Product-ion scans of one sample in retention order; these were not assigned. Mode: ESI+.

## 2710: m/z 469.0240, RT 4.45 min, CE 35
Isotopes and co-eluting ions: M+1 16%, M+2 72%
89.0592 <4>
133.0851 <3>
179.9896 <4>
198.0000 <100>
207.9954 <6>
221.0159 <19>
251.0626 <5>
267.0034 <74>
283.1738 <4>
296.0423 <24>

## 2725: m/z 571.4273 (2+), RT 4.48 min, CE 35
133.0852 <100>
147.3567 <27>
147.3667 <16>
173.4641 <20>
177.1113 <64>
199.1253 <28>
199.6258 <17>
221.1371 <22>
428.7631 <17>
563.9126 <17>

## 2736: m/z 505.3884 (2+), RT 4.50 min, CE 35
133.0853 <100>
173.4551 <25>
173.4645 <58>
177.1111 <34>
221.1372 <18>
265.1631 <15>
362.2215 <41>
393.8757 <12>
402.4511 <13>
663.7255 <14>

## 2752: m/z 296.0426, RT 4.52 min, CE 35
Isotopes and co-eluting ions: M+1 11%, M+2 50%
62.9289 <1>
116.0523 <2>
135.9812 <5>
179.9895 <3>
197.9999 <100>
207.9954 <6>
221.0157 <14>
251.0624 <2>
267.0032 <17>

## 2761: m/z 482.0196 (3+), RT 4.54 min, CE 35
124.9992 <8>
133.0851 <11>
138.9920 <17>
162.0078 <9>
184.0724 <59>
198.0001 <19>
207.9954 <95>
237.0344 <69>
238.0423 <100>
283.1742 <29>

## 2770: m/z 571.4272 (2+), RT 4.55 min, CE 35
117.0906 <18>
133.0852 <94>
173.4599 <100>
173.4697 <15>
177.1114 <39>
199.6265 <14>
221.1375 <24>
546.6296 <14>
563.4131 <16>
803.7186 <13>

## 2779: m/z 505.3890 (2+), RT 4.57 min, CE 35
133.0853 <100>
147.3546 <25>
147.3749 <19>
173.4587 <29>
177.1112 <49>
221.1373 <25>
362.2213 <19>
540.9541 <17>
652.4105 <21>
755.1799 <17>

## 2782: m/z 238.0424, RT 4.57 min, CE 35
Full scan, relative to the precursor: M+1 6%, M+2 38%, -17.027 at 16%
62.9287 <11>
96.0439 <11>
116.0017 <11>
138.9920 <73>
142.8441 <10>
162.0079 <17>
198.0000 <100>
238.0426 <48>

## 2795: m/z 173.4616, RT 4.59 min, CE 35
53.8605 <48>
57.5675 <46>
72.0804 <100>
82.3707 <50>
88.8582 <54>
101.7008 <45>
108.3540 <51>
113.1064 <57>
150.4551 <49>
173.4652 <87>

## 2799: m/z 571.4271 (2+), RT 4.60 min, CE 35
133.0853 <100>
173.4619 <88>
177.1114 <42>
221.1373 <16>
279.3963 <15>
317.2426 <16>
331.1884 <17>
370.5861 <18>
428.7621 <29>
679.4156 <21>

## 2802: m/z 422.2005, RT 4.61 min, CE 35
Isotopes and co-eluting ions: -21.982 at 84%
143.1835 <4>
173.0629 <4>
203.9746 <4>
422.2001 <100>

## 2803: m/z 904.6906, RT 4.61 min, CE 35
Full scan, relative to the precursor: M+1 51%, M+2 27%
103.0296 <38>
133.0853 <100>
173.2101 <57>
181.1533 <57>
379.0300 <71>
428.5226 <70>
524.7125 <85>
623.2455 <93>
702.6781 <85>
888.6688 <88>

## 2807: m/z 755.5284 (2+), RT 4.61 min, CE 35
129.9288 <13>
133.0852 <55>
140.5373 <15>
168.0693 <16>
173.4622 <100>
177.1113 <21>
214.6457 <16>
218.9672 <15>
221.1377 <20>
748.0198 <27>

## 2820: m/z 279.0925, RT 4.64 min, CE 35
70.0648 <81>
102.8743 <90>
109.0556 <88>
139.9388 <77>
147.8126 <72>
209.1177 <88>
260.8630 <100>

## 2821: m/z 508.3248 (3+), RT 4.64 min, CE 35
133.0852 <95>
147.3502 <29>
147.3601 <36>
173.4566 <24>
173.4646 <36>
177.1116 <41>
199.1243 <28>
491.4294 <100>
811.4810 <24>
1117.4916 <23>

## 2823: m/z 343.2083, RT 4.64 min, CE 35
78.8632 <30>
79.7634 <31>
88.2354 <29>
107.3759 <30>
120.3590 <30>
128.0700 <100>
160.3418 <28>
173.4566 <51>
173.4652 <42>
240.2316 <68>

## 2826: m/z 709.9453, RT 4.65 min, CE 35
87.0443 <37>
89.0599 <100>
133.0805 <23>
133.0863 <77>
177.1122 <25>
221.1380 <18>
350.6572 <15>
495.2680 <17>
496.2715 <19>
569.0536 <15>

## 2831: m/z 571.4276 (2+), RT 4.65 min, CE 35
133.0852 <100>
173.4594 <74>
177.1113 <45>
199.6264 <16>
221.1374 <23>
283.1713 <14>
428.7590 <16>
649.2055 <16>
678.7399 <15>
737.0538 <14>

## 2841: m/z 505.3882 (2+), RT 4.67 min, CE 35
133.0853 <82>
173.4627 <100>
177.1115 <33>
221.1376 <16>
362.2213 <55>
503.3074 <18>
591.3560 <19>
635.3810 <16>
963.0626 <14>
990.4505 <14>

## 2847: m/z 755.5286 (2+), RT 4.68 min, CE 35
133.0854 <38>
173.4544 <28>
173.4639 <100>
177.1118 <14>
305.5609 <11>
313.3102 <11>
396.4239 <11>
668.5975 <12>
672.8093 <11>
961.9210 <11>

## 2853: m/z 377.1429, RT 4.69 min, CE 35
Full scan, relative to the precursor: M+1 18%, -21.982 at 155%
134.8865 <10>
174.0930 <10>
187.8222 <10>
220.7837 <9>
239.0628 <30>
317.1209 <62>
326.2182 <9>
336.1156 <78>
377.1429 <100>

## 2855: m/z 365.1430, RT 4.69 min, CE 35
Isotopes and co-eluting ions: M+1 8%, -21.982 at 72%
65.9532 <3>
70.0647 <4>
98.0593 <7>
126.0541 <4>
154.9150 <3>
211.1068 <4>
263.9722 <3>
295.8236 <3>
339.0007 <3>
365.1422 <100>

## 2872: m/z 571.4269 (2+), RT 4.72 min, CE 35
117.0905 <24>
133.0851 <100>
134.0883 <18>
173.4593 <32>
177.1112 <52>
221.1377 <26>
229.6509 <20>
563.4162 <23>
697.4354 <22>
993.7443 <25>

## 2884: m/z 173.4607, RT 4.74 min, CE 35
95.0856 <78>
100.0751 <100>
104.9428 <77>
119.8665 <93>

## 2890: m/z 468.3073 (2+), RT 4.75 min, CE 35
104.1064 <44>
133.0851 <8>
173.4591 <10>
184.0725 <90>
215.1379 <5>
283.1739 <18>
450.2975 <12>
451.3609 <7>
468.3070 <100>
683.6172 <5>

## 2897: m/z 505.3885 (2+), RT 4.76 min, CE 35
102.0671 <13>
133.0852 <100>
147.3572 <18>
147.3675 <18>
173.4630 <29>
177.1116 <31>
221.1372 <21>
341.1438 <14>
362.2218 <35>
459.2804 <13>

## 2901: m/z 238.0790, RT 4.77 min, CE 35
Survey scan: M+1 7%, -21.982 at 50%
113.9027 <7>
238.0790 <100>

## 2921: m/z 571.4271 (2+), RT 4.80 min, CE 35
133.0852 <100>
134.0884 <16>
147.3456 <17>
147.3555 <24>
147.3649 <22>
173.4606 <30>
177.1113 <43>
206.1563 <17>
524.3380 <16>
753.4158 <17>

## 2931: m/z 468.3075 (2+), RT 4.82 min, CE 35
104.1063 <39>
133.0853 <17>
173.4656 <14>
184.0725 <96>
187.1069 <46>
197.1276 <16>
244.1281 <24>
283.1747 <29>
450.2935 <11>
468.3069 <100>

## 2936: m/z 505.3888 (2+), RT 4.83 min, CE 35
133.0851 <100>
134.0882 <19>
173.4585 <28>
177.1113 <66>
199.1246 <33>
221.1371 <39>
229.6513 <19>
362.2213 <38>
547.3297 <20>
666.9590 <20>

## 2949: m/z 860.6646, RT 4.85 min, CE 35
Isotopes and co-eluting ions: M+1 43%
114.8602 <35>
133.0854 <70>
146.8781 <54>
154.8405 <48>
161.8434 <43>
254.0574 <51>
264.2882 <54>
504.4164 <56>
526.6352 <63>
844.6423 <100>

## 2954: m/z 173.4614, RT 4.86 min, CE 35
62.2616 <28>
79.1915 <30>
89.3324 <30>
96.8503 <28>
101.6849 <27>
115.6645 <27>
129.3200 <32>
144.7411 <34>
164.0836 <30>
173.4638 <100>

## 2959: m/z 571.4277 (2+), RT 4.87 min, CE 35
117.0903 <20>
133.0852 <100>
173.4615 <66>
177.1115 <41>
221.1374 <23>
409.6018 <21>
412.4111 <17>
866.8694 <18>
905.6942 <24>
1042.4899 <18>

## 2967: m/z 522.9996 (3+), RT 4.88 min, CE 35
133.0852 <100>
147.3501 <28>
147.3590 <45>
147.3698 <37>
147.3778 <32>
173.4617 <56>
177.1112 <60>
221.1375 <45>
351.1644 <28>
1063.5172 <28>

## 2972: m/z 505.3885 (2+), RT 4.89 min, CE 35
133.0853 <100>
173.4580 <25>
173.4648 <24>
177.1115 <66>
199.1243 <35>
221.1372 <40>
227.2895 <20>
274.3179 <21>
362.2212 <60>
613.2903 <21>

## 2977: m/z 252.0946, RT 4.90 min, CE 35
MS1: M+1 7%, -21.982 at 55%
67.9086 <5>
70.0487 <6>
70.0595 <6>
80.0810 <7>
92.8946 <7>
111.1104 <6>
167.9259 <6>
222.0844 <10>
252.0946 <100>

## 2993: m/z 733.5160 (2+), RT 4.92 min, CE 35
133.0852 <22>
173.4591 <100>
177.1116 <12>
193.1792 <10>
239.7113 <10>
252.9995 <10>
279.0209 <10>
354.4486 <10>
368.3257 <11>
806.9064 <10>

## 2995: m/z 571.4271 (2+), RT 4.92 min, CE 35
121.8069 <12>
126.2239 <12>
133.0851 <61>
173.4569 <100>
173.4664 <63>
177.1112 <30>
177.1199 <13>
198.7756 <15>
591.3527 <16>
715.2399 <15>

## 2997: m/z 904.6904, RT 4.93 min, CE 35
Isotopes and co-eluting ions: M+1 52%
102.9110 <42>
133.0848 <60>
138.9344 <55>
145.0896 <52>
227.9436 <62>
336.0317 <66>
357.7035 <63>
825.8972 <73>
845.0710 <64>
888.6654 <100>

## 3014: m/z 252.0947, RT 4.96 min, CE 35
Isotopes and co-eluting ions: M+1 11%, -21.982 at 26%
64.8749 <7>
100.4754 <6>
111.4317 <6>
147.3368 <7>
147.3460 <8>
147.3545 <14>
147.3636 <10>
147.3731 <9>
173.4617 <17>
252.0946 <100>

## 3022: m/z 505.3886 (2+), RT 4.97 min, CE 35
133.0852 <100>
173.4588 <67>
177.1115 <51>
199.1242 <17>
221.1374 <19>
299.5756 <16>
341.3394 <17>
362.2200 <32>
518.6726 <16>
547.3286 <18>

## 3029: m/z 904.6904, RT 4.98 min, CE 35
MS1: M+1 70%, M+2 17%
99.9741 <44>
99.9891 <38>
106.0613 <44>
133.0851 <72>
140.0355 <58>
177.0960 <51>
177.1118 <100>
209.9500 <63>
725.6423 <72>
786.0414 <79>

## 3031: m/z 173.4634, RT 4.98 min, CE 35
54.9289 <49>
57.9245 <59>
61.9493 <51>
70.0648 <70>
71.0147 <54>
79.0370 <43>
86.0598 <100>

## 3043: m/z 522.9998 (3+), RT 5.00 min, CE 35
133.0852 <100>
147.3470 <40>
147.3566 <52>
147.3661 <38>
147.3756 <34>
173.4577 <40>
173.4646 <36>
177.1113 <31>
221.1378 <45>
449.5007 <31>

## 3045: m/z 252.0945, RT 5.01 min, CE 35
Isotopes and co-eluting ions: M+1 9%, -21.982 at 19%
69.8408 <16>
70.0647 <100>
70.3201 <15>
77.2374 <15>
82.7283 <16>
87.0437 <28>
97.6324 <16>
173.4563 <50>
173.4655 <51>
244.5485 <15>

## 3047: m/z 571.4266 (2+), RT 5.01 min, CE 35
117.3676 <17>
133.0853 <80>
173.4633 <100>
177.1111 <47>
221.1373 <43>
373.9519 <21>
441.1747 <26>
505.8553 <25>
621.0829 <25>
1086.6278 <23>

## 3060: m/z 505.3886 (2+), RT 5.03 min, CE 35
133.0852 <100>
173.4561 <37>
173.4653 <46>
177.1114 <60>
199.1245 <18>
221.1368 <22>
237.0212 <17>
239.7300 <20>
362.2215 <44>
384.8484 <17>

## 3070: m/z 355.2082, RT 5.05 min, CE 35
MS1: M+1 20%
70.0649 <100>
129.1020 <60>
170.0629 <56>
242.1495 <54>
259.0266 <51>
288.1765 <52>

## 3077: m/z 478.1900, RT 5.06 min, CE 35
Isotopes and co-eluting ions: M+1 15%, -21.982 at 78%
89.0593 <4>
107.1116 <2>
121.1056 <3>
163.8242 <2>
280.1262 <5>
337.1473 <3>
361.1475 <6>
436.7190 <2>
439.9316 <3>
478.1895 <100>

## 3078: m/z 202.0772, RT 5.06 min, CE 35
86.0595 <6>
88.0388 <4>
98.0960 <4>
114.0544 <11>
117.1360 <3>
156.1376 <6>
202.0770 <100>

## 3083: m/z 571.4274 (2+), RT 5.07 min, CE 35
133.0852 <100>
173.4624 <53>
177.1114 <32>
287.2687 <20>
339.1672 <18>
514.2256 <41>
567.7439 <21>
665.1817 <22>
902.1523 <22>
966.8683 <19>

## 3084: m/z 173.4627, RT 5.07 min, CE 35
54.5653 <38>
59.1677 <41>
83.1311 <40>
134.8561 <37>
147.3494 <50>
147.3588 <71>
147.3691 <62>
147.3787 <53>
147.3866 <38>
173.4615 <100>

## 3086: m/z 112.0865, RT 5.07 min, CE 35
70.0647 <37>
95.0598 <38>
96.0439 <37>
112.0864 <100>

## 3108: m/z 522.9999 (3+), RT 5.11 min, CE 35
133.0853 <100>
147.3441 <23>
147.3621 <40>
147.3720 <21>
173.4607 <34>
177.1109 <37>
199.1244 <47>
304.9337 <21>
835.1986 <21>
1064.1788 <21>

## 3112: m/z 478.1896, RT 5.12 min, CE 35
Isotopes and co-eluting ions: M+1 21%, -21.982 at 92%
116.0128 <2>
141.0727 <2>
151.0307 <2>
280.1255 <3>
298.7675 <2>
361.1465 <6>
461.6574 <2>
478.1893 <100>

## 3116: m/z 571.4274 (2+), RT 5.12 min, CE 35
133.0851 <100>
173.4565 <19>
173.4637 <28>
177.1111 <55>
221.1375 <24>
288.1119 <19>
428.7604 <22>
437.2750 <18>
514.2252 <29>
563.4149 <35>

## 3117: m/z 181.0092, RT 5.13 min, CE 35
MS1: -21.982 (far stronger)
58.9216 <32>
121.0755 <100>
137.0845 <34>
163.0858 <87>
181.0088 <72>

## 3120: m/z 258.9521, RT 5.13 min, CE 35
137.9370 <65>
141.8428 <69>
159.0264 <99>
258.9528 <100>

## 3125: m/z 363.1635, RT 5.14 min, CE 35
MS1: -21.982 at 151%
64.5030 <7>
70.2428 <8>
72.1370 <8>
80.3146 <7>
83.1761 <7>
113.4785 <8>
173.4616 <73>
176.9664 <10>
313.6508 <7>
363.1628 <100>

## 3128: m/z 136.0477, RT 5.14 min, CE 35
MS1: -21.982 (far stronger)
91.0536 <100>
100.9574 <69>
119.0345 <96>
136.0476 <97>

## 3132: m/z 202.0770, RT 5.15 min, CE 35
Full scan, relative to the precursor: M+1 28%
55.3943 <3>
128.6971 <3>
147.3419 <5>
147.3517 <4>
147.3617 <9>
147.3694 <3>
156.1372 <4>
173.4599 <7>
192.4276 <3>
202.0769 <100>

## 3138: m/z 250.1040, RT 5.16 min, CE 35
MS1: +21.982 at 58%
60.0334 <1>
86.0708 <1>
114.0656 <100>
148.1170 <1>
238.0256 <1>

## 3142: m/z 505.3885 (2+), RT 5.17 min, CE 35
133.0853 <100>
173.4624 <87>
177.1114 <44>
215.8917 <19>
221.1375 <41>
260.0753 <19>
265.0715 <20>
530.1858 <21>
547.3302 <21>
691.0735 <18>

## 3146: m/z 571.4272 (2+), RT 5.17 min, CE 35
133.0852 <100>
173.4562 <25>
173.4649 <29>
177.1111 <46>
221.1372 <25>
221.6395 <20>
428.7622 <25>
458.3482 <17>
508.7725 <15>
724.4390 <15>

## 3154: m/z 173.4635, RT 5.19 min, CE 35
54.3604 <17>
59.1810 <17>
59.3589 <17>
60.1747 <19>
76.6826 <17>
114.5912 <15>
119.8003 <16>
128.6684 <18>
157.4705 <18>
173.4649 <100>

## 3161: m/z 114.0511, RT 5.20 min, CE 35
72.0440 <52>
86.0708 <100>
104.0814 <14>

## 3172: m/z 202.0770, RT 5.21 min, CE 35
55.9771 <4>
59.0047 <4>
110.0648 <4>
125.1047 <3>
142.1610 <3>
161.0514 <3>
182.8377 <3>
199.1937 <4>
202.0770 <100>

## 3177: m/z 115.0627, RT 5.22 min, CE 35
70.0648 <36>
72.0438 <18>
83.9116 <18>
87.0742 <55>
115.0628 <100>

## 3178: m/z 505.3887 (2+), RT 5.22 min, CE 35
133.0852 <51>
173.4595 <100>
177.1113 <37>
183.2927 <12>
199.1246 <17>
221.1375 <20>
279.4955 <13>
362.2214 <26>
362.7231 <19>
591.3582 <14>

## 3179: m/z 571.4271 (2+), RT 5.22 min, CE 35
133.0853 <17>
173.4613 <100>
177.1114 <21>
221.1379 <9>
301.6404 <10>
425.1538 <10>
591.2939 <11>
628.5190 <11>
867.6390 <10>
879.3749 <11>

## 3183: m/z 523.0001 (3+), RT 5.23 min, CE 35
133.0852 <39>
173.4634 <100>
177.1122 <14>
209.0738 <11>
221.1370 <24>
221.6551 <12>
243.2827 <12>
407.5390 <13>
614.7833 <14>
1136.6714 <14>

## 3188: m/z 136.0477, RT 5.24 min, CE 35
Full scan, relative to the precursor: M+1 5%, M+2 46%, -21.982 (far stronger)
80.0174 <3>
116.9656 <4>
118.0395 <13>
136.0499 <100>

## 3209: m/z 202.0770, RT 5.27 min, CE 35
59.9584 <3>
78.0339 <3>
118.0857 <4>
196.8792 <3>
202.0770 <100>

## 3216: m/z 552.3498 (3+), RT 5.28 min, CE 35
147.3477 <29>
147.3559 <41>
147.3658 <35>
147.3751 <26>
173.4638 <26>
177.1114 <70>
221.1375 <34>
294.8492 <29>
535.4561 <100>
687.1099 <26>

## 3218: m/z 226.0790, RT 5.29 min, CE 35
70.0647 <30>
149.1691 <27>
212.9492 <30>
226.0791 <100>

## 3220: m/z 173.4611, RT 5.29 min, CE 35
59.4897 <24>
61.7402 <23>
68.3347 <24>
86.2652 <25>
92.7498 <21>
103.6374 <21>
116.4433 <20>
120.6618 <21>
160.3373 <21>
173.4598 <100>

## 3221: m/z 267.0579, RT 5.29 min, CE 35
70.0648 <88>
96.0587 <48>
98.9838 <100>
115.0861 <83>
125.0706 <55>
156.8634 <46>
157.8806 <46>
178.9883 <41>
227.0820 <51>
239.7845 <47>

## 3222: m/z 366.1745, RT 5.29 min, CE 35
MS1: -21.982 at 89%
61.0762 <6>
92.8653 <7>
99.0102 <7>
366.1743 <100>

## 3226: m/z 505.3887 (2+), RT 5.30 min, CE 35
133.0852 <100>
173.4599 <68>
177.1112 <56>
199.1246 <17>
221.1371 <43>
362.2223 <40>
362.7217 <19>
459.4033 <17>
941.7598 <17>
974.6120 <17>

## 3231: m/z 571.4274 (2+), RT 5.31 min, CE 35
133.0853 <85>
173.4549 <29>
173.4644 <100>
177.1116 <41>
221.1374 <21>
314.2396 <16>
364.2626 <15>
563.4150 <24>
563.9166 <16>
566.6063 <15>

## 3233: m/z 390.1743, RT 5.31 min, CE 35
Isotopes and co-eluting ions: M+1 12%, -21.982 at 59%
215.7656 <7>
226.1820 <7>
245.9243 <7>
390.1744 <100>

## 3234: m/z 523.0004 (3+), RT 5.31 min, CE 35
133.0852 <100>
147.3491 <26>
147.3580 <40>
147.3672 <29>
147.3759 <25>
173.4618 <52>
177.1110 <50>
244.9211 <25>
537.2920 <24>
1004.2029 <25>

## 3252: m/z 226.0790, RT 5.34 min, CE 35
70.0647 <62>
99.1099 <31>
115.0861 <91>
161.0310 <36>
226.0791 <100>

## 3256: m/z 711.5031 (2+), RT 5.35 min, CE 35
133.0852 <100>
173.4584 <31>
177.1113 <67>
229.6510 <21>
290.0266 <24>
298.9729 <21>
323.3116 <20>
409.3932 <23>
514.6535 <22>
613.3206 <26>

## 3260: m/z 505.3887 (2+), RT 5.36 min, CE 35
133.0853 <91>
173.4551 <33>
173.4642 <100>
177.1118 <22>
199.1245 <19>
221.1378 <15>
309.1907 <16>
362.2217 <33>
879.4684 <14>
927.5844 <15>

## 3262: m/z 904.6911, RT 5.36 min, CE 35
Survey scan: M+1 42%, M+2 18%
133.0854 <80>
177.1115 <97>
260.9573 <100>
449.4596 <88>
454.3508 <87>
473.6825 <90>
520.3792 <86>
544.0114 <91>
655.4794 <100>
698.9705 <84>

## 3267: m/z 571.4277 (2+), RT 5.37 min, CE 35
133.0852 <100>
173.4599 <92>
177.1112 <58>
221.1368 <18>
323.2973 <20>
335.1307 <17>
354.3490 <18>
504.3637 <18>
695.5216 <17>
697.4409 <22>

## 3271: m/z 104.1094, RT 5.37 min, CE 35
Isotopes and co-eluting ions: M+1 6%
58.0648 <13>
59.0726 <3>
60.0804 <44>
104.1064 <100>

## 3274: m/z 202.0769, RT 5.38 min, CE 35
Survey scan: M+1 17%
59.3961 <3>
71.9022 <3>
95.8110 <3>
114.5569 <3>
137.2612 <3>
172.1003 <3>
173.4551 <10>
173.4643 <23>
202.0769 <100>

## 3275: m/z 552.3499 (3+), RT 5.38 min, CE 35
147.3408 <33>
147.3496 <28>
147.3590 <44>
147.3672 <27>
147.3766 <30>
173.4610 <46>
177.1115 <60>
221.1375 <38>
535.4547 <100>
1547.0039 <30>

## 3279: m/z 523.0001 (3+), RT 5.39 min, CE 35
133.0852 <50>
173.4535 <23>
173.4628 <100>
177.1113 <43>
221.1371 <31>
361.9344 <15>
582.6624 <14>
647.1862 <14>
871.1186 <18>
1290.9199 <17>

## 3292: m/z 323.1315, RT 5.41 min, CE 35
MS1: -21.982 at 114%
69.0939 <9>
103.0722 <8>
117.9290 <8>
136.0752 <9>
190.8730 <9>
270.9916 <8>
279.1053 <11>
323.1316 <100>

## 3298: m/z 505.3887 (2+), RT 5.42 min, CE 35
133.0852 <72>
173.4599 <100>
177.1123 <32>
187.6606 <28>
218.0637 <26>
349.8199 <26>
353.4834 <28>
799.6229 <27>
808.4920 <25>
885.9458 <30>

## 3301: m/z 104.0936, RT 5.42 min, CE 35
58.0648 <26>
59.0726 <6>
60.0805 <100>

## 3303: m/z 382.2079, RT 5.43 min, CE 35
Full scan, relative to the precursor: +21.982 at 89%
72.0803 <76>
94.9051 <77>
101.0979 <71>
115.0749 <100>
140.1222 <68>
193.9769 <70>
254.1124 <99>
260.9179 <80>
285.2347 <81>
322.3081 <87>

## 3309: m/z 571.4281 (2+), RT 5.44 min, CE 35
133.0852 <66>
173.4583 <100>
173.4673 <22>
177.1114 <18>
214.1727 <14>
221.1375 <16>
265.1272 <13>
617.0559 <13>
949.7172 <15>
1128.1371 <14>

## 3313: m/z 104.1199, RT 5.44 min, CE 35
58.0665 <1>
59.0727 <6>
60.0805 <100>

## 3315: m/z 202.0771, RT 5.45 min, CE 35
83.0670 <3>
84.9709 <3>
187.1190 <3>
202.0769 <100>

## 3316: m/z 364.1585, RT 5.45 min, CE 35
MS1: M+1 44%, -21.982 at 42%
90.0479 <5>
120.0799 <7>
159.0364 <5>
178.9448 <5>
185.9587 <5>
272.7750 <5>
279.7247 <5>
297.3059 <5>
346.1461 <7>
364.1585 <100>

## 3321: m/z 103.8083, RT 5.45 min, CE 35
58.0648 <33>
59.0726 <6>
60.0805 <100>

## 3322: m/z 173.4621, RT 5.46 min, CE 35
52.9588 <28>
53.3585 <27>
58.1584 <28>
58.8457 <27>
66.1745 <26>
88.9494 <33>
99.4657 <29>
101.2509 <26>
134.4167 <27>
173.4635 <100>

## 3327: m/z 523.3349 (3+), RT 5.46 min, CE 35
133.0854 <100>
140.7159 <34>
144.4233 <30>
173.4630 <46>
177.1110 <59>
207.7850 <30>
208.0199 <29>
271.5745 <36>
1054.8452 <40>
1551.1219 <39>

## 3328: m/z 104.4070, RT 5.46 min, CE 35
58.0648 <29>
59.0726 <7>
60.0805 <100>

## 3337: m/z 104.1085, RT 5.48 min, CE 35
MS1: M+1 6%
58.0648 <16>
59.0726 <4>
60.0805 <56>
104.1065 <100>

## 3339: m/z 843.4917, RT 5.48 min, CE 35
89.0592 <100>
124.0803 <33>
133.0852 <65>
133.1672 <50>
329.2087 <49>
331.2277 <54>
410.3845 <59>
422.7603 <57>
459.7723 <47>
651.5394 <59>

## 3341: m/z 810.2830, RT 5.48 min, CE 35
88.9510 <38>
96.9722 <45>
110.0368 <50>
133.8923 <57>
190.9708 <64>
252.1373 <75>
317.2029 <73>
376.2287 <80>
796.3424 <100>

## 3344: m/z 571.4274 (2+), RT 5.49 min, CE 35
133.0853 <70>
168.8587 <12>
173.4591 <100>
177.1112 <36>
208.2550 <12>
221.1375 <20>
315.3365 <12>
437.2789 <14>
537.8666 <13>
1050.9764 <14>

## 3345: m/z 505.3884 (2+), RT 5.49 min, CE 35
133.0852 <44>
173.4619 <100>
177.1114 <32>
221.1369 <12>
347.1021 <10>
384.9222 <9>
559.5123 <11>
587.0623 <9>
616.4287 <10>
959.1173 <10>

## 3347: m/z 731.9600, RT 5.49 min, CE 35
89.0599 <100>
133.0862 <76>
174.0847 <17>
177.1127 <50>
201.2116 <17>
252.2444 <18>
450.0937 <23>
466.8003 <18>

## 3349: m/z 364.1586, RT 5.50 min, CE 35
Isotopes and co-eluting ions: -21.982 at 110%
159.9945 <2>
219.1673 <2>
241.0109 <2>
305.0380 <2>
319.1366 <2>
346.1471 <7>
346.1716 <2>
364.1583 <100>

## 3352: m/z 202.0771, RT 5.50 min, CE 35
54.8911 <3>
57.1167 <3>
59.3689 <3>
63.6956 <3>
68.8161 <2>
89.2222 <3>
120.2513 <3>
146.5008 <3>
173.4636 <16>
202.0769 <100>

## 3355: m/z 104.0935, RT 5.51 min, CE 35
58.0648 <26>
59.0727 <6>
60.0805 <100>

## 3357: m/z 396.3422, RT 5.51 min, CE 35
78.6552 <30>
110.6502 <42>
173.4610 <100>
182.7133 <35>
185.7019 <30>
265.5481 <37>
282.4677 <34>
320.7221 <29>
377.1682 <43>

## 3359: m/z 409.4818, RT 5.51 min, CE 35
70.0647 <100>
189.0947 <76>
291.7768 <71>
343.7267 <71>

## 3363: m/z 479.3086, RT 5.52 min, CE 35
73.0281 <44>
89.0593 <100>
133.0853 <69>
177.1115 <31>
192.8060 <26>
288.8980 <33>
383.8819 <28>
386.8206 <30>
412.2948 <28>
477.7943 <29>

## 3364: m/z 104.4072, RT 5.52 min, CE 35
58.0648 <24>
59.0726 <5>
60.0805 <100>

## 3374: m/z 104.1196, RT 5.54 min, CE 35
58.0648 <26>
59.0726 <6>
60.0804 <100>

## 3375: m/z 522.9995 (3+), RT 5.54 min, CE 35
133.0853 <100>
147.3562 <81>
147.3662 <79>
147.3750 <77>
173.4620 <74>
177.1117 <56>
221.1380 <76>
702.5747 <58>
1431.2180 <57>
1474.4036 <56>

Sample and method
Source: Homo sapiens
MS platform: Obitrap ID-X Tribrid
Study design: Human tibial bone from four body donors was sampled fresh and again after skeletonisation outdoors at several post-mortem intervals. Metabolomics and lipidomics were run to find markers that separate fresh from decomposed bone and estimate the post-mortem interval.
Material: tibial bone
Clinical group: deceased body donor
Method: HILIC, positive ESI, metabolomics
Decomposition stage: Fresh
Time: 2-10 days (fresh, pre-placement)
Project: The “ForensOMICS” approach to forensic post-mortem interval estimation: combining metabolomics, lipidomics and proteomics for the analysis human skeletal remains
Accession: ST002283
